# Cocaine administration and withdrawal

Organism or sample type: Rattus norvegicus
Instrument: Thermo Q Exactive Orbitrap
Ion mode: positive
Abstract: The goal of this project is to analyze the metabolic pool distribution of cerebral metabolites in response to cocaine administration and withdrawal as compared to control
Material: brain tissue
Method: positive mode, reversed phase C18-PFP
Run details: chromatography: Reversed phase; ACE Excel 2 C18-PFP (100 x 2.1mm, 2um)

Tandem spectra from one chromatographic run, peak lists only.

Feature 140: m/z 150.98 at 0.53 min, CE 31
**over 50%** 133.01
**10 to 50%** 107.21 / 132.25 / 123.20 / 109.21

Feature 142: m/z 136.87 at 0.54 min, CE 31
**over 50%** 118.08
**10 to 50%** 119.10 / 108.07 / 109.07 / 117.44 / 95.15 / 93.09
**up to 10%** 100.10 / 107.06 / 104.07 / 90.13 / 128.05 / 127.17 / 113.59

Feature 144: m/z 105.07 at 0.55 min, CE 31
**over 50%** 87.14

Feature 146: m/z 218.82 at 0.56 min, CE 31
**over 50%** 200.92
**up to 10%** 218.85

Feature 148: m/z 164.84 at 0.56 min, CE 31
**over 50%** 145.97 / 132.03 / 147.05
**10 to 50%** 118.04 / 134.00 / 136.14 / 121.13 / 133.10 / 137.08 / 123.06 / 165.08 / 117.05 / 119.05
**up to 10%** 122.06

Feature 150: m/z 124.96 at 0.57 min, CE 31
**over 50%** 115.21 / 85.05
**10 to 50%** 106.92 / 97.14 / 96.06 / 82.06 / 108.17 / 106.05 / 81.10
**up to 10%** 125.05 / 93.05 / 103.26 / 79.14 / 116.33

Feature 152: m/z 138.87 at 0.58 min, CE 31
**over 50%** 121.07
**10 to 50%** 129.70 / 109.02 / 93.06 / 111.11 / 95.12
**up to 10%** 110.05 / 83.02 / 96.04 / 94.14 / 138.60 / 97.06 / 81.24

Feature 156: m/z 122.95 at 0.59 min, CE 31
**over 50%** 81.18
**10 to 50%** 79.11 / 95.19 / 123.11 / 96.22 / 94.14 / 57.21 / 107.07 / 67.22 / 104.22
**up to 10%** 103.08 / 112.74 / 82.34 / 76.21

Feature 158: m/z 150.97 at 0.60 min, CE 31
**over 50%** 132.91
**10 to 50%** 107.17
**up to 10%** 123.22 / 109.19

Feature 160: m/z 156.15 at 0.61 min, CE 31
**over 50%** 110.10
**up to 10%** 111.18

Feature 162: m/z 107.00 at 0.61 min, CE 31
**over 50%** 89.13
**10 to 50%** 88.01
**up to 10%** 79.11

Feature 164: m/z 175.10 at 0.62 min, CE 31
**over 50%** 158.10 / 157.10
**10 to 50%** 60.12 / 116.10 / 130.10
**up to 10%** 114.16 / 70.16 / 112.18

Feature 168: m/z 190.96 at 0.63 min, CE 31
**over 50%** 122.95

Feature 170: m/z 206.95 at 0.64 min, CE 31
**over 50%** 122.91
**up to 10%** 146.93

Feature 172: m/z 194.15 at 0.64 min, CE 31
**over 50%** 124.92
**10 to 50%** 176.12
**up to 10%** 177.00 / 127.07 / 137.05 / 126.06 / 136.05

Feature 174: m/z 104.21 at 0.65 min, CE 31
**over 50%** 60.14
**10 to 50%** 104.23
**up to 10%** 61.26

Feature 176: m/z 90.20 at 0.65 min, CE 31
**over 50%** 72.11
**up to 10%** 62.06 / 61.38

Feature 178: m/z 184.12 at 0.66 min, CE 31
**over 50%** 86.14
**10 to 50%** 125.02 / 60.12
**up to 10%** 87.21 / 166.20

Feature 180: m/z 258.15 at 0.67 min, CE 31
**over 50%** 104.15

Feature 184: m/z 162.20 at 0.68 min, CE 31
**over 50%** 103.06 / 60.13
**10 to 50%** 102.14
**up to 10%** 85.15 / 104.07 / 61.23

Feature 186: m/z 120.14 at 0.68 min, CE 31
**over 50%** 102.06 / 74.10

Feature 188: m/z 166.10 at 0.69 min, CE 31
**over 50%** 75.09 / 149.05
**10 to 50%** 74.12
**up to 10%** 147.91 / 131.10 / 56.12 / 102.11

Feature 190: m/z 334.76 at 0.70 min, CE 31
**over 50%** 261.02
**10 to 50%** 173.04
**up to 10%** 99.12 / 243.09 / 163.16

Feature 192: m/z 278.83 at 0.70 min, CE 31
**over 50%** 260.93
**up to 10%** 221.32 / 243.21 / 145.15

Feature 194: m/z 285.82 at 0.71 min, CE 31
**over 50%** 267.95

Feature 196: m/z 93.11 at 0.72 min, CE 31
**over 50%** 75.19
**up to 10%** 57.14

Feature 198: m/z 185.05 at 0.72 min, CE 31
**over 50%** 93.07
**up to 10%** 86.17 / 75.12

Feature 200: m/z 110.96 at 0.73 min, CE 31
**over 50%** 83.11 / 69.17 / 93.12 / 82.32
**10 to 50%** 67.38 / 111.07 / 68.30
**up to 10%** 101.17 / 55.27 / 94.23 / 92.06 / 81.16 / 54.21 / 57.34

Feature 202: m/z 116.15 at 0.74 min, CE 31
**over 50%** 70.08

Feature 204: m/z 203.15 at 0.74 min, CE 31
**over 50%** 158.16 / 116.11
**10 to 50%** 88.13
**up to 10%** 115.29 / 159.20 / 172.19 / 185.10 / 70.14 / 133.10 / 186.14

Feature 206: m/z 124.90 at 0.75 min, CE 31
**over 50%** 97.18
**10 to 50%** 106.10 / 107.09 / 81.18 / 84.21 / 96.16 / 82.25 / 67.98 / 108.02 / 125.17 / 80.16
**up to 10%** 98.24 / 69.22 / 94.89

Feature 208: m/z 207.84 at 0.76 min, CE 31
**over 50%** 88.10 / 190.14
**10 to 50%** 133.15 / 189.03 / 164.21 / 162.12 / 180.17 / 179.09 / 134.05 / 161.34
**up to 10%** 103.06 / 147.14 / 159.02 / 151.22

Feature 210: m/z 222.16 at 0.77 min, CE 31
**over 50%** 204.03

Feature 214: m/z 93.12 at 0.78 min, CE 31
**over 50%** 75.19
**up to 10%** 57.14

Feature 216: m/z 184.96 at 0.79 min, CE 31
**over 50%** 93.05
**up to 10%** 75.09 / 167.10

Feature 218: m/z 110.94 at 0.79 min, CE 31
**over 50%** 93.11 / 101.20
**10 to 50%** 83.14 / 82.13 / 68.27 / 69.03
**up to 10%** 111.09 / 94.32 / 69.98 / 67.30

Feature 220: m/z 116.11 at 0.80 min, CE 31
**over 50%** 70.09

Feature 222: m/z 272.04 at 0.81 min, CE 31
**over 50%** 254.91
**up to 10%** 93.16

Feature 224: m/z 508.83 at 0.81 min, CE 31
**over 50%** 254.96
**10 to 50%** 416.31 / 417.04
**up to 10%** 463.16 / 156.11 / 346.27 / 228.23 / 474.22 / 331.46 / 318.47 / 170.92 / 361.47

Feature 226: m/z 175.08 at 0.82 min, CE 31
**over 50%** 112.08 / 129.05
**10 to 50%** 157.07
**up to 10%** 70.21

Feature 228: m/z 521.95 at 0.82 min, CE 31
**over 50%** 486.62 / 324.90
**10 to 50%** 485.68
**up to 10%** 342.72 / 504.74 / 504.07

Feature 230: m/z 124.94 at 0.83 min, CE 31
**over 50%** 107.18 / 97.16
**10 to 50%** 106.03 / 108.04 / 98.22 / 81.20 / 68.09 / 69.16 / 109.15 / 82.33
**up to 10%** 96.06 / 84.10 / 83.24 / 104.32

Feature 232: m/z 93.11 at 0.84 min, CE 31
**over 50%** 75.18
**up to 10%** 57.13

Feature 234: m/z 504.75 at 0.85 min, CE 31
**over 50%** 487.32 / 488.50 / 324.87
**10 to 50%** 486.72 / 417.94 / 237.05 / 461.00 / 485.71 / 460.00 / 375.22 / 451.84 / 252.14 / 450.11 / 181.28

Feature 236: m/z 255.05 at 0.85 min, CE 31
**over 50%** 123.11

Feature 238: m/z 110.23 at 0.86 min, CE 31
**over 50%** 93.04
**up to 10%** 82.18 / 68.13 / 67.13 / 110.14

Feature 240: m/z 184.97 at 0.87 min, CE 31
**over 50%** 167.05 / 110.08 / 93.08
**10 to 50%** 166.11 / 86.19 / 156.01 / 139.18 / 157.18 / 138.10 / 140.17 / 141.14 / 168.18 / 114.12 / 153.38

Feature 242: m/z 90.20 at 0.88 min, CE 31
**over 50%** 72.14
**10 to 50%** 62.07
**up to 10%** 73.23 / 61.35 / 60.51

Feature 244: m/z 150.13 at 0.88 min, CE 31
**over 50%** 132.18 / 150.21 / 133.13 / 131.32
**10 to 50%** 123.20 / 103.18 / 102.06 / 130.18
**up to 10%** 107.06 / 90.11 / 104.31 / 109.16 / 85.37 / 93.56

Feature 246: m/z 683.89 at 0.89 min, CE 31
**over 50%** 486.73 / 648.48
**10 to 50%** 486.06 / 324.94 / 666.83 / 633.77 / 505.05 / 341.20
**up to 10%** 520.06 / 634.41 / 612.25 / 358.63 / 561.03 / 603.12

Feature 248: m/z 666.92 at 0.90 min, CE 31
**over 50%** 599.82 / 579.48
**10 to 50%** 648.37 / 649.15 / 601.94 / 486.45 / 324.65 / 637.55 / 542.09 / 488.01

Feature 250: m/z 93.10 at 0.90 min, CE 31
**over 50%** 75.18
**up to 10%** 57.12

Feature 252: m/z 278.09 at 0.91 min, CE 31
**over 50%** 260.13

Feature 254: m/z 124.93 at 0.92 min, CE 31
**over 50%** 107.09
**10 to 50%** 97.18 / 107.99 / 106.21 / 82.16 / 96.21 / 81.18 / 68.14
**up to 10%** 83.14 / 115.16 / 98.17 / 69.21 / 80.39 / 109.16

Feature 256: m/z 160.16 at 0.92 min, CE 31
**over 50%** 101.08 / 60.13
**up to 10%** 83.06 / 102.07

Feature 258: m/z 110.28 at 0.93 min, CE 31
**over 50%** 93.11
**up to 10%** 82.07 / 83.13 / 68.19

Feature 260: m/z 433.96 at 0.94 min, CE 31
**over 50%** 416.75
**10 to 50%** 254.91 / 325.02 / 416.02
**up to 10%** 415.13 / 353.14

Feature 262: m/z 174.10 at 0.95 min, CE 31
**over 50%** 114.08
**10 to 50%** 155.85
**up to 10%** 70.14 / 112.17 / 155.12

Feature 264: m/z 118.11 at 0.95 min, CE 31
**over 50%** 72.15

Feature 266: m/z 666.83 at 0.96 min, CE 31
**over 50%** 649.08 / 325.20
**10 to 50%** 568.14 / 648.40 / 549.68 / 486.34

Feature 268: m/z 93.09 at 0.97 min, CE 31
**over 50%** 75.16
**10 to 50%** 57.19

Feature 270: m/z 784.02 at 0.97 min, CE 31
**over 50%** 325.02 / 486.64
**10 to 50%** 648.75 / 324.39
**up to 10%** 485.71 / 288.81 / 504.69 / 270.91 / 666.89 / 342.72

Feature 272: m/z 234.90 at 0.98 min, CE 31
**over 50%** 118.09
**up to 10%** 216.88

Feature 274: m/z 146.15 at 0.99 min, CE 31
**over 50%** 128.17 / 87.07 / 104.06
**10 to 50%** 129.04 / 86.16 / 127.05 / 85.09 / 60.16
**up to 10%** 99.16 / 105.14 / 88.16

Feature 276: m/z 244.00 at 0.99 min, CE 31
**over 50%** 112.09

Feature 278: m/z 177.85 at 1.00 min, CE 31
**over 50%** 149.09 / 149.98 / 131.01 / 160.13 / 145.97
**10 to 50%** 132.15 / 159.13 / 118.16
**up to 10%** 106.07 / 136.06 / 88.09 / 164.05 / 117.38 / 114.08

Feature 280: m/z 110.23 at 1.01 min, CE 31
**over 50%** 82.07 / 84.14 / 94.21
**10 to 50%** 93.34 / 83.23 / 68.10 / 110.24
**up to 10%** 67.20 / 69.04 / 96.06 / 95.37

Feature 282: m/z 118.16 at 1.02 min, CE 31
**over 50%** 72.11

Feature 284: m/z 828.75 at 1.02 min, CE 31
**over 50%** 549.10 / 648.66 / 728.88 / 682.06
**10 to 50%** 487.06 / 325.07 / 426.89

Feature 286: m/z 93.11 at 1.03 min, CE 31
**over 50%** 75.06
**10 to 50%** 57.14

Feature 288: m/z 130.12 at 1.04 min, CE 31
**over 50%** 84.11
**10 to 50%** 112.03

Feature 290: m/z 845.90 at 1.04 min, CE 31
**over 50%** 325.01 / 753.27 / 787.47
**10 to 50%** 809.46 / 828.31 / 773.32 / 828.98 / 342.62 / 666.49 / 650.64
**up to 10%** 405.18

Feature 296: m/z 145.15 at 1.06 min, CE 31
**over 50%** 85.12 / 127.04
**up to 10%** 99.11 / 86.20 / 103.16

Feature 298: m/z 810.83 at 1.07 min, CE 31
**over 50%** 486.75 / 324.99
**10 to 50%** 567.67 / 789.80 / 794.72 / 669.27 / 663.64 / 649.33 / 324.30 / 485.81 / 790.56 / 792.13 / 270.55
**up to 10%** 334.89

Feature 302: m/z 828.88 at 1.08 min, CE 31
**over 50%** 324.76 / 486.54 / 811.01 / 810.41
**10 to 50%** 648.88 / 648.24 / 485.47 / 647.23
**up to 10%** 325.46 / 288.62 / 770.93 / 569.04 / 488.95 / 774.48

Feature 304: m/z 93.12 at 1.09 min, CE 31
**over 50%** 75.06
**10 to 50%** 57.15

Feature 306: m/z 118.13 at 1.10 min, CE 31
**over 50%** 72.12
**10 to 50%** 100.00

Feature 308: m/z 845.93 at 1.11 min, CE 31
**over 50%** 826.26 / 555.29
**10 to 50%** 666.76 / 682.44 / 671.01

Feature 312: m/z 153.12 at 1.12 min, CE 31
**over 50%** 136.04
**10 to 50%** 107.09

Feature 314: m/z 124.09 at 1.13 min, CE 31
**over 50%** 123.99
**up to 10%** 106.07 / 81.15 / 95.82 / 80.07 / 78.14 / 57.12 / 97.04 / 104.89

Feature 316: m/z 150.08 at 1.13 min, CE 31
**over 50%** 133.07
**10 to 50%** 104.10

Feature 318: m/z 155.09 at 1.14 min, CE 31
**over 50%** 137.10 / 138.07
**10 to 50%** 108.10 / 109.07
**up to 10%** 107.08 / 136.14

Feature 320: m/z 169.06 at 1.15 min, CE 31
**over 50%** 141.01
**10 to 50%** 152.05 / 151.22
**up to 10%** 142.09 / 126.15 / 150.50

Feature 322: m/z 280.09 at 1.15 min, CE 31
**over 50%** 262.26

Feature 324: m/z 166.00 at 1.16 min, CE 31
**over 50%** 148.93

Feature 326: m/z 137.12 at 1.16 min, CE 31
**over 50%** 137.03 / 119.06
**10 to 50%** 90.22 / 65.04 / 81.14
**up to 10%** 95.08 / 110.10 / 108.15 / 100.11 / 101.11 / 94.18 / 121.05

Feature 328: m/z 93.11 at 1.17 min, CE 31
**over 50%** 75.07
**10 to 50%** 57.14

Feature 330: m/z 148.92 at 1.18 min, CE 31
**over 50%** 130.06
**10 to 50%** 102.11 / 131.06 / 121.13
**up to 10%** 103.17 / 88.07

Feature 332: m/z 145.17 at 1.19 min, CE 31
**over 50%** 85.14
**10 to 50%** 127.09
**up to 10%** 86.12 / 103.10 / 99.12

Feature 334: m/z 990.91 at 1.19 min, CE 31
**over 50%** 810.90
**10 to 50%** 917.67 / 648.80 / 324.90 / 666.75 / 897.36 / 941.72 / 486.45 / 827.86 / 648.00 / 621.51 / 721.86 / 799.29 / 972.81

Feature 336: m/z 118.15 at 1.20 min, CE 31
**over 50%** 72.11
